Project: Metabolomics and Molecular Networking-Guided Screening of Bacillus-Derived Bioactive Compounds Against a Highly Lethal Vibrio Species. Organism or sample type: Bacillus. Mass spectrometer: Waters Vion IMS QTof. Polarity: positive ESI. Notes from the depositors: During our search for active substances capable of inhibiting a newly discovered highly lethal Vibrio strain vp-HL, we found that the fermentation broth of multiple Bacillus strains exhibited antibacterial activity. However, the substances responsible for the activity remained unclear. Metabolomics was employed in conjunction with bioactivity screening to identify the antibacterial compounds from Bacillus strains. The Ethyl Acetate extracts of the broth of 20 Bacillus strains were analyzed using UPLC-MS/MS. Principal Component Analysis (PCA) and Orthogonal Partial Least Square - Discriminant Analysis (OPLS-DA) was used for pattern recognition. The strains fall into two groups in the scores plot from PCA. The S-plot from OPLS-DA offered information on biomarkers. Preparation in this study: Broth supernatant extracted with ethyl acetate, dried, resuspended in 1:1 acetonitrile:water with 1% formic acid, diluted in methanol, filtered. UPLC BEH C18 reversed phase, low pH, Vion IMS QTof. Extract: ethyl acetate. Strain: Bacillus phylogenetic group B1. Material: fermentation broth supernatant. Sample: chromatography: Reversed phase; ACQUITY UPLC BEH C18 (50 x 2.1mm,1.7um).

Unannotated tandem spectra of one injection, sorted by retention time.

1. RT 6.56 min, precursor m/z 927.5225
186.1494 (Intensität 3)
214.1442 (Intensität 2)
314.1971 (Intensität 3)
354.1895 (Intensität 4)
399.2866 (Intensität 4)
445.2912 (Intensität 2)
467.2733 (Intensität 100)
483.2403 (Intensität 4)
489.2553 (Intensität 14)
911.5459 (Intensität 6)
927.5220 (Intensität 7)

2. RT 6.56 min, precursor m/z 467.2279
72.0809 (Intensität 4)
186.1494 (Intensität 9)
254.1370 (Intensität 19)
276.1190 (Intensität 5)
354.1895 (Intensität 100)

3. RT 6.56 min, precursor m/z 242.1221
108.0128 (Intensität 100)
110.0279 (Intensität 65)
138.0244 (Intensität 76)

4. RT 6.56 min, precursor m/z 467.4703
72.0809 (Intensität 4)
186.1494 (Intensität 9)
254.1370 (Intensität 19)
276.1190 (Intensität 5)
354.1895 (Intensität 100)

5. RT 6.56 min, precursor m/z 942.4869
186.1494 (Intensität 3)
214.1442 (Intensität 2)
314.1971 (Intensität 3)
399.2866 (Intensität 4)
445.2912 (Intensität 2)
467.2733 (Intensität 100)
483.2403 (Intensität 4)
489.2553 (Intensität 14)
911.5459 (Intensität 6)
927.5220 (Intensität 7)

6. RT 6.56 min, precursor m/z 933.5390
214.1442 (Intensität 14)
314.1971 (Intensität 23)
399.2866 (Intensität 30)
427.2810 (Intensität 8)
445.2912 (Intensität 17)
483.2403 (Intensität 25)
489.2553 (Intensität 100)
505.2274 (Intensität 4)
516.2137 (Intensität 3)
698.4106 (Intensität 2)
729.3514 (Intensität 6)
911.5459 (Intensität 40)
927.5220 (Intensität 47)
933.5380 (Intensität 10)

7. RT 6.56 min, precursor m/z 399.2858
72.0809 (Intensität 8)
186.1494 (Intensität 70)
214.1442 (Intensität 48)
232.1560 (Intensität 5)
254.1370 (Intensität 9)
270.1019 (Intensität 3)
314.1971 (Intensität 76)
354.1895 (Intensität 88)
399.2866 (Intensität 100)

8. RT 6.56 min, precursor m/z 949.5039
399.2866 (Intensität 30)
445.2912 (Intensität 17)
489.2553 (Intensität 100)
505.2274 (Intensität 4)
516.2137 (Intensität 3)
729.3514 (Intensität 6)
911.5459 (Intensität 40)
933.5380 (Intensität 10)
942.4902 (Intensität 11)
949.5042 (Intensität 11)

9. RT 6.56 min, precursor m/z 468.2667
72.0809 (Intensität 4)
186.1494 (Intensität 9)
254.1370 (Intensität 19)
276.1190 (Intensität 5)
354.1895 (Intensität 100)

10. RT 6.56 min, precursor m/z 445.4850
72.0809 (Intensität 4)
186.1494 (Intensität 9)
254.1370 (Intensität 19)
276.1190 (Intensität 5)
354.1895 (Intensität 100)

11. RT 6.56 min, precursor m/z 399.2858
72.0809 (Intensität 4)
186.1494 (Intensität 9)
254.1370 (Intensität 19)
276.1190 (Intensität 5)
354.1895 (Intensität 100)

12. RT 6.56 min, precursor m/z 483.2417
156.0341 (Intensität 75)
186.1494 (Intensität 26)
206.0843 (Intensität 11)
208.1021 (Intensität 14)
225.1461 (Intensität 13)
242.1074 (Intensität 92)
252.0910 (Intensität 28)
270.1019 (Intensität 100)
271.1516 (Intensität 10)
309.2029 (Intensität 17)
353.2042 (Intensität 12)
369.1695 (Intensität 11)
467.2733 (Intensität 10)
483.2403 (Intensität 84)

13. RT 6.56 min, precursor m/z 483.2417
186.1494 (Intensität 9)
254.1370 (Intensität 19)
276.1190 (Intensität 5)
354.1895 (Intensität 100)
467.2734 (Intensität 30)

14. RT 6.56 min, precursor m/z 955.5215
399.2866 (Intensität 30)
427.2810 (Intensität 8)
445.2912 (Intensität 17)
483.2403 (Intensität 25)
489.2553 (Intensität 100)
505.2274 (Intensität 4)
729.3514 (Intensität 6)
911.5459 (Intensität 40)
927.5220 (Intensität 47)
933.5380 (Intensität 10)
942.4902 (Intensität 11)
949.5042 (Intensität 11)
950.5069 (Intensität 7)
955.5207 (Intensität 55)

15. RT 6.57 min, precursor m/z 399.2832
72.0809 (Intensität 4)
186.1494 (Intensität 9)
254.1370 (Intensität 19)
276.1190 (Intensität 5)
354.1895 (Intensität 100)

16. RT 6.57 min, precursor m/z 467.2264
72.0809 (Intensität 4)
186.1494 (Intensität 9)
254.1370 (Intensität 19)
276.1190 (Intensität 5)
354.1895 (Intensität 100)

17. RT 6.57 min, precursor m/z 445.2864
72.0809 (Intensität 4)
186.1494 (Intensität 9)
254.1370 (Intensität 19)
276.1190 (Intensität 5)
354.1895 (Intensität 100)

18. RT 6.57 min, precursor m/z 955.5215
206.0841 (Intensität 5)
271.1039 (Intensität 6)
309.2029 (Intensität 6)
399.2866 (Intensität 7)
418.6720 (Intensität 7)
467.2308 (Intensität 5)
475.2499 (Intensität 9)
483.2403 (Intensität 88)
487.2279 (Intensität 5)
505.2274 (Intensität 11)
672.2749 (Intensität 6)
927.5220 (Intensität 100)
949.5042 (Intensität 53)
950.5069 (Intensität 18)

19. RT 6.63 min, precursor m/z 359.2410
359.2414 (Intensität 100)

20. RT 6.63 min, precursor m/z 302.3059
268.2642 (Intensität 100)
302.3051 (Intensität 14)

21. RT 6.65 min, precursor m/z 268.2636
268.2642 (Intensität 100)

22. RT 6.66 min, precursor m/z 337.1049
277.2532 (Intensität 100)

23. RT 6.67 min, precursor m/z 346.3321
284.2955 (Intensität 100)

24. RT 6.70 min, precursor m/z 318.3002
270.2794 (Intensität 100)

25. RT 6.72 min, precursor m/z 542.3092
299.2586 (Intensität 100)

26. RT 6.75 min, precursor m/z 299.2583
291.2675 (Intensität 100)

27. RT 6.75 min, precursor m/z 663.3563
261.0293 (Intensität 1)
299.2586 (Intensität 12)
663.3567 (Intensität 100)

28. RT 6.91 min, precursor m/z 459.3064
186.1494 (Intensität 8)
254.1379 (Intensität 18)
315.1277 (Intensität 7)
338.1953 (Intensität 4)
368.2052 (Intensität 100)

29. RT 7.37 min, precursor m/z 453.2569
151.0331 (Intensität 100)

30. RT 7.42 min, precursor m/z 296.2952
281.2957 (Intensität 100)
